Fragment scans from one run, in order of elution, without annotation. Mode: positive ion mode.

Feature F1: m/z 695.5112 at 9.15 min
strong (>30%): 695.510
weak (<5%): 87.045 105.029 171.136 173.144 174.127 183.104 193.147 199.141 227.134 227.201 228.205 229.198 238.124 243.133 269.189 272.190 312.291 318.226 324.313 339.260 339.285 413.246 413.302 416.277 424.361 429.294 499.426 525.358 551.379 562.476 631.126 692.526 692.576 693.388 693.552

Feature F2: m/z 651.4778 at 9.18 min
strong (>30%): 651.480
medium (5-30%): 337.105
weak (<5%): 98.975 99.087 115.078 115.097 171.131 184.168 212.107 221.112 227.202 255.141 280.232 281.253 292.169 337.012 338.109 338.277 339.101 340.294 352.259 365.280 367.247 369.265 373.288 395.233 411.290 460.327 463.382 617.524 618.522 648.498 648.542 649.346 649.491 649.532

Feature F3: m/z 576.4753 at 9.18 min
strong (>30%): 227.199
medium (5-30%): 171.137 199.130 199.171 228.201 255.233 283.262 576.482
weak (<5%): 172.143 282.277

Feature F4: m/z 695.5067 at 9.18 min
strong (>30%): 695.508
medium (5-30%): 116.112 173.134 227.204 383.303 640.487 692.572 693.549
weak (<5%): 97.052 115.120 141.059 171.138 174.161 195.098 209.117 221.118 227.135 230.148 233.175 241.178 291.182 293.139 298.278 311.250 313.237 313.976 359.225 367.159 379.249 397.255 421.356 469.355 537.375 618.744 675.560 692.496

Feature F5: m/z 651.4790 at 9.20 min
strong (>30%): 337.103 651.479
medium (5-30%): 337.027 338.107 339.289
weak (<5%): 101.088 151.111 161.134 163.144 169.123 169.161 174.137 179.139 195.145 211.114 223.080 227.202 233.182 245.216 269.163 299.298 311.288 337.000 339.119 340.284 351.238 369.220 371.125 395.213 406.154 533.407 598.494 617.504 631.474 635.938 649.507

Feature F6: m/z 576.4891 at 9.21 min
strong (>30%): 227.200 576.491
medium (5-30%): 91.052 113.078 171.123 193.016 199.147 228.205 243.202 255.202 261.114 279.229 283.239 283.266 284.238 284.263 299.247 299.284 314.287 338.109 365.114 394.370 395.343 473.374 477.401 505.313 538.407 558.224 559.474 561.312 573.359 573.462 573.511 574.366
weak (<5%): 481.503 560.461

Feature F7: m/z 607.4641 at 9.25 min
strong (>30%): 93.074 115.079 153.113 171.130 227.128 228.203 252.250 295.231 311.245 311.272 312.241 325.235 325.258 339.263 349.241 351.214 352.264 353.272 354.280 547.307 587.486 589.457 590.491 604.458 605.187 605.381 605.445
medium (5-30%): 195.199 223.193 242.203 247.212 327.234 352.240 409.355 427.329 604.549

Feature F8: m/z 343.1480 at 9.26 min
strong (>30%): 163.076
medium (5-30%): 105.037 164.078 283.177 340.960 341.043 341.260 341.300
weak (<5%): 163.131

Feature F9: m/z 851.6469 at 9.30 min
strong (>30%): 227.199 255.230
medium (5-30%): 199.169 228.203 256.233 283.259 851.645

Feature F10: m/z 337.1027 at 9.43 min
strong (>30%): 337.105
weak (<5%): 171.124 335.178

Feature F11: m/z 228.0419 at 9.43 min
strong (>30%): 228.041
medium (5-30%): 180.048

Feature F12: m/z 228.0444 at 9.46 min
strong (>30%): 228.046
medium (5-30%): 112.115 209.158

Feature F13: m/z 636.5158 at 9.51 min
strong (>30%): 633.511 636.517
medium (5-30%): 125.123 169.118 226.212 228.198 254.248 255.229 279.226 353.237 353.283 617.505 633.442 634.465 634.518
weak (<5%): 93.074 149.110 167.111 175.137 227.156 227.197 248.228 257.231 258.201 258.245 280.160 283.269 284.238 309.158 309.240 322.249 324.341 353.195 487.806 603.509 618.457

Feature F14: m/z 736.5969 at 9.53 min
strong (>30%): 227.200 255.231 736.591
medium (5-30%): 171.124 199.164 228.175 228.206 256.235 283.263 311.277
weak (<5%): 255.149 256.173 257.236 284.273 311.302 312.301 733.502 734.538

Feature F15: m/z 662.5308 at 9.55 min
strong (>30%): 659.518 662.529
medium (5-30%): 660.532
weak (<5%): 107.085 227.197 231.198 234.130 237.158 255.207 256.215 264.195 309.269 314.248 334.214 339.283 366.162 366.359 377.240 377.278 381.274 383.248 439.203 496.294 505.375 520.473 523.452 561.433 577.968 601.524 619.436 642.541 645.394 659.335 659.412 659.709 660.694

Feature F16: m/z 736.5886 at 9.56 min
strong (>30%): 227.198 255.229 256.237 736.582
medium (5-30%): 97.101 171.135 199.168 228.206 311.301 395.378 411.366 565.492 733.585 734.585
weak (<5%): 83.086 113.061 117.092 128.065 128.090 167.994 180.177 205.162 230.216 256.306 267.089 281.221 281.240 283.223 283.249 311.287 312.296 395.325 396.377 679.477 731.510 733.514

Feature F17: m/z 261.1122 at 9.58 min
strong (>30%): 135.110 218.187

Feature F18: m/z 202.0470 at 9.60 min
strong (>30%): 202.050
medium (5-30%): 201.077 202.005 202.182

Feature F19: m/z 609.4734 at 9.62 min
strong (>30%): 609.467
medium (5-30%): 313.265 353.273 591.490
weak (<5%): 111.081 148.111 166.136 170.155 171.097 173.868 175.147 199.173 228.205 233.223 239.226 244.223 255.232 257.244 277.217 278.172 279.231 280.213 281.261 298.211 313.204 314.207 327.196 337.268 345.164 353.249 365.136 409.343 542.488 591.369 592.498 593.519

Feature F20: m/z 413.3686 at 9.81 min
strong (>30%): 413.373
medium (5-30%): 97.066 97.091 156.035 162.135 163.111 179.173 213.159 233.172 395.356 411.315
weak (<5%): 98.073 110.071 119.084 159.126 164.113 164.147 173.103 175.133 187.151 205.197 234.230 235.245 243.210 262.205 283.234 289.259 339.306 394.346 410.832 411.848

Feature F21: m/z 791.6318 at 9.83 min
strong (>30%): 227.201 255.230 283.262
medium (5-30%): 199.173 228.202 254.235 256.236 283.209 284.268 774.648 789.579
weak (<5%): 226.204 282.284 311.285 415.306 415.330 791.625

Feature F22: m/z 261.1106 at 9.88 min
strong (>30%): 261.114
medium (5-30%): 173.136 222.035 245.111

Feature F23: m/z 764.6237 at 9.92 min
strong (>30%): 227.201 255.231 283.261 764.618
medium (5-30%): 228.200 255.187 284.253 762.533
weak (<5%): 115.113 159.138 185.189 199.172 226.959 228.152 236.135 265.182 271.221 283.199 285.257 310.139 311.294 513.355 569.402 631.449 759.854

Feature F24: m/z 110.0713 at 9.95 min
strong (>30%): 100.007 110.074
medium (5-30%): 88.001

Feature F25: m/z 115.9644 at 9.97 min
strong (>30%): 115.967
medium (5-30%): 74.926

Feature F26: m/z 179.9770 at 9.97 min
strong (>30%): 157.944 157.977
medium (5-30%): 95.953 97.957 105.958 110.955 129.978 139.970 172.964 175.984 176.987
weak (<5%): 88.949

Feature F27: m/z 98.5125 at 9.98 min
strong (>30%): 78.011 87.006 87.074 89.939 96.011 97.009

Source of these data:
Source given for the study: environmental samples
Instrument: maXis
Sample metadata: material: soil swab near human cadaver; treatment: cadaver decomposition; setting: temperate forest facility; method: reverse phase C18, positive ESI, maXis II
Title: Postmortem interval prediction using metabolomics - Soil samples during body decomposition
